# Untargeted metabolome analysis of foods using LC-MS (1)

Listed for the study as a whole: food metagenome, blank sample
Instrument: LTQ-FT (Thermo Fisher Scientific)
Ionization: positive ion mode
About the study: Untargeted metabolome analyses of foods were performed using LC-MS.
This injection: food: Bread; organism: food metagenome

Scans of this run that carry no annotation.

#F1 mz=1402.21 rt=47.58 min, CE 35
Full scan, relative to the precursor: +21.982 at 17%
mz: [969.7225, 1013.1592, 1016.4930, 1108.8491, 1155.5020, 1282.2717, 1316.5366, 1365.6450, 1367.9193, 1368.8435, 1384.9507]
h: [49, 36, 36, 17, 29, 16, 25, 100, 32, 85, 44]

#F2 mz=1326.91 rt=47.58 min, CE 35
mz: [470.9387, 487.1693, 495.2251, 548.4683, 582.9212, 614.4974, 986.1266, 1138.4733, 1198.7634, 1293.3444, 1296.9318, 1308.4449]
h: [19, 40, 66, 77, 44, 39, 27, 36, 50, 100, 47, 46]

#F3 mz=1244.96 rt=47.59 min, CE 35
mz: [423.5079, 888.7272, 973.0765, 990.6558, 992.7535, 1151.2122, 1170.5482, 1177.9310, 1183.1993, 1187.0597, 1188.1543, 1211.0693, 1213.3011, 1227.3612, 1232.9778]
h: [7, 4, 4, 37, 29, 67, 7, 42, 17, 100, 18, 60, 13, 86, 12]

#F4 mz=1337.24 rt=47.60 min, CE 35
mz: [571.6255, 638.6631, 666.2261, 773.7509, 836.5386, 1010.7770, 1015.8154, 1079.5463, 1315.5096, 1327.8999]
h: [69, 41, 17, 17, 25, 15, 34, 29, 79, 100]

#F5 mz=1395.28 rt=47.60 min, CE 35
mz: [507.4333, 712.9026, 725.8879, 728.2999, 746.8547, 819.3630, 874.5626, 875.6518, 884.3771, 899.6873, 1018.7812, 1135.7272, 1366.8484, 1377.0798, 1377.9496]
h: [33, 22, 15, 22, 16, 15, 30, 37, 45, 100, 26, 23, 93, 53, 40]

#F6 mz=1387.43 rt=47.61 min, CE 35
mz: [462.3206, 589.7371, 626.4133, 773.3549, 834.3000, 838.3312, 947.6465, 997.1687, 1011.7815, 1041.6543, 1057.4156, 1142.6111, 1213.6892, 1239.5214, 1280.7340, 1288.5328, 1359.4078]
h: [100, 63, 21, 26, 27, 52, 14, 34, 69, 36, 29, 82, 92, 63, 45, 55, 27]

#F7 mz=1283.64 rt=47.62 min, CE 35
mz: [609.3654, 711.4490, 762.4613, 782.3986, 814.3347, 915.9883, 943.7238, 981.6914, 1004.1732, 1042.2727, 1111.0605, 1112.9495, 1117.8220, 1137.2505, 1242.4626, 1263.9448, 1265.8894, 1266.7717]
h: [35, 24, 96, 22, 36, 21, 42, 79, 28, 23, 52, 39, 22, 100, 62, 87, 21, 28]

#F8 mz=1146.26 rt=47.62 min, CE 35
mz: [435.9477, 450.8870, 575.4432, 606.2341, 679.3912, 726.5179, 744.6963, 777.9920, 881.8214, 972.6849, 1006.6676, 1040.7974, 1102.9539, 1117.9515, 1118.7554, 1127.7286, 1128.6115, 1129.6760]
h: [56, 44, 63, 23, 28, 24, 27, 36, 29, 55, 33, 26, 75, 100, 36, 26, 71, 41]

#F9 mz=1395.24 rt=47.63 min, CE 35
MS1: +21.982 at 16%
mz: [528.7707, 600.1728, 694.0023, 1023.9509, 1138.2585, 1377.5364]
h: [100, 88, 57, 57, 79, 38]

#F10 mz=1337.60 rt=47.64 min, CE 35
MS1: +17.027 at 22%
mz: [441.0654, 529.3475, 608.1530, 1035.6005, 1109.9893, 1217.2119, 1244.1492, 1264.5901, 1292.8491, 1302.6497]
h: [15, 16, 28, 63, 53, 13, 100, 51, 44, 57]

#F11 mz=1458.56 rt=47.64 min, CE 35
mz: [1012.9459, 1374.6384]
h: [100, 87]

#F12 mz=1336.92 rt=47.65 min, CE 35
mz: [456.0038, 730.4999, 1046.3376, 1175.2305, 1223.8179, 1319.9364]
h: [16, 24, 100, 57, 11, 36]

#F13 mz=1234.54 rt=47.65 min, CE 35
mz: [408.6532, 492.0679, 546.4036, 593.2619, 647.2687, 666.2426, 801.4414, 864.3840, 968.1976, 1058.6301, 1120.1326, 1141.8328, 1150.8237, 1192.0646, 1200.5818, 1217.1034, 1217.9092]
h: [13, 12, 8, 8, 16, 12, 7, 18, 24, 17, 24, 9, 17, 29, 28, 100, 17]

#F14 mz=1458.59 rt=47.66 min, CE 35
mz: [603.6617, 776.0573, 1262.6863, 1329.9897, 1369.5963, 1372.7361]
h: [43, 68, 46, 100, 66, 91]

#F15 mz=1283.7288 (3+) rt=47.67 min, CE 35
mz: [1232.3463, 1850.9391, 1854.4247, 1902.3562, 1912.6876, 1914.5662, 1942.4594, 1948.3522, 1957.6741, 1959.4950, 1960.6736, 1976.6340, 1977.9391, 1981.0139, 1987.9430, 1992.3358, 1993.0076, 1999.8409]
h: [8, 4, 3, 4, 100, 3, 17, 3, 40, 19, 18, 3, 11, 16, 3, 50, 4, 36]

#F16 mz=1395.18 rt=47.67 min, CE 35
mz: [393.0361, 416.9899, 457.3892, 737.9940, 830.5778, 1359.8687, 1374.2839]
h: [100, 19, 20, 42, 60, 32, 53]

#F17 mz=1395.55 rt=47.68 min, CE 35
mz: [705.5637, 727.6421, 813.2988, 1179.3680, 1230.7632, 1232.3748, 1257.5552, 1367.6580, 1378.9194]
h: [10, 36, 27, 22, 42, 100, 34, 31, 22]

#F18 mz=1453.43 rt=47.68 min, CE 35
mz: [604.4399, 1151.7358, 1232.8118, 1310.5889, 1347.4077, 1363.0149, 1381.8752]
h: [47, 52, 100, 48, 17, 86, 25]

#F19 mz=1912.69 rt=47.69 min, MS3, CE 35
mz: [688.8838, 1285.3660, 1358.8354, 1370.0374, 1640.6797, 1730.3003, 1757.3652, 1767.6880, 1788.5056, 1793.0334, 1795.4521, 1796.8584, 1834.4727, 1839.2087, 1848.8955, 1881.9319, 1895.3181, 1905.1492]
h: [22, 8, 14, 10, 8, 61, 12, 100, 12, 8, 11, 23, 23, 37, 20, 9, 8, 43]

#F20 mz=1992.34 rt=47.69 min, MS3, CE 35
mz: [1706.9443, 1843.0728, 1880.8867, 1886.5339, 1893.1370, 1939.9817, 1943.8655, 1947.0383, 1956.9727, 1962.6262, 1967.6545, 1970.8918, 1975.6980, 1977.0842, 1979.4475, 1985.1047, 1987.8218, 1990.5315]
h: [3, 3, 15, 25, 3, 28, 11, 8, 3, 4, 100, 8, 4, 8, 9, 7, 5, 23]

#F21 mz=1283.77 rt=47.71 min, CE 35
mz: [437.8795, 796.0022, 814.4519, 890.7079, 1097.8895, 1141.6150, 1170.6658, 1254.9443]
h: [36, 21, 100, 52, 70, 34, 28, 41]

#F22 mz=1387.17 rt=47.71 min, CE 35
mz: [415.0713, 669.2553, 775.4557, 855.1964, 896.4039, 976.5405, 1098.8159, 1199.4906, 1214.6819, 1215.3032, 1236.7859, 1353.9961, 1369.9653]
h: [31, 15, 14, 13, 13, 10, 13, 14, 27, 7, 24, 100, 9]

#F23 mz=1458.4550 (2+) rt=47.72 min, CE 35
mz: [1650.8097, 1823.4716, 1839.1615, 1858.2404, 1870.5756, 1904.5272, 1905.9543, 1922.7776, 1949.1407, 1949.9342, 1951.5282, 1964.2092, 1970.5002, 1975.6056, 1985.3566, 1989.3669, 1991.8273, 1997.8624]
h: [12, 19, 25, 12, 26, 14, 26, 21, 22, 77, 98, 45, 58, 48, 20, 41, 25, 100]

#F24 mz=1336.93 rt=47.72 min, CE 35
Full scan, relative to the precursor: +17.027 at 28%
mz: [888.5757, 1064.6570, 1225.8374, 1280.7834, 1292.0315]
h: [17, 46, 100, 40, 63]

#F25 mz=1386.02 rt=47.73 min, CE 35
mz: [924.1213, 1111.5017, 1134.4032, 1183.9353, 1256.0402, 1280.2737, 1313.2292, 1338.1482, 1367.7234, 1368.4614]
h: [31, 29, 50, 23, 91, 72, 31, 23, 19, 100]

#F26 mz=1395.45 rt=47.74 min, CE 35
mz: [482.4294, 516.9191, 606.6398, 799.4794, 1033.2390, 1132.5944, 1259.4720, 1378.9900]
h: [23, 25, 23, 92, 100, 28, 88, 23]

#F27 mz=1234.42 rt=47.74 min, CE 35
mz: [453.9858, 522.3918, 653.7776, 696.5262, 704.9348, 731.3174, 751.2606, 799.9490, 835.6323, 877.6674, 879.4926, 991.4540, 1050.6853, 1120.2793, 1165.4990, 1198.0349, 1215.6984, 1216.8990]
h: [36, 19, 23, 25, 24, 45, 29, 46, 11, 18, 96, 68, 22, 48, 17, 28, 100, 100]

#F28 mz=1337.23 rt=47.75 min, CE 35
mz: [628.9513, 778.5975, 951.9351, 990.3730, 1155.6248, 1267.4999, 1292.6470, 1300.1738, 1306.8263]
h: [44, 78, 45, 73, 68, 69, 79, 100, 22]

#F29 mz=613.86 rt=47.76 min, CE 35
mz: [279.2039, 305.2831, 367.1172, 369.3646, 384.6783, 389.2403, 403.3084, 448.4216, 482.2751, 486.3757, 499.5068, 500.2830, 555.3069, 562.4536, 578.2529, 583.4991, 596.2630, 597.5073]
h: [11, 7, 12, 15, 7, 100, 7, 10, 13, 21, 7, 10, 12, 17, 16, 6, 20, 37]

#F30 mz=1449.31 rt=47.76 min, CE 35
mz: [438.4244, 439.6643, 707.9528, 1032.5575, 1113.6241, 1179.6949, 1240.6012, 1297.2539, 1347.5339, 1375.6104, 1416.9581]
h: [35, 18, 62, 17, 21, 17, 100, 44, 53, 36, 81]
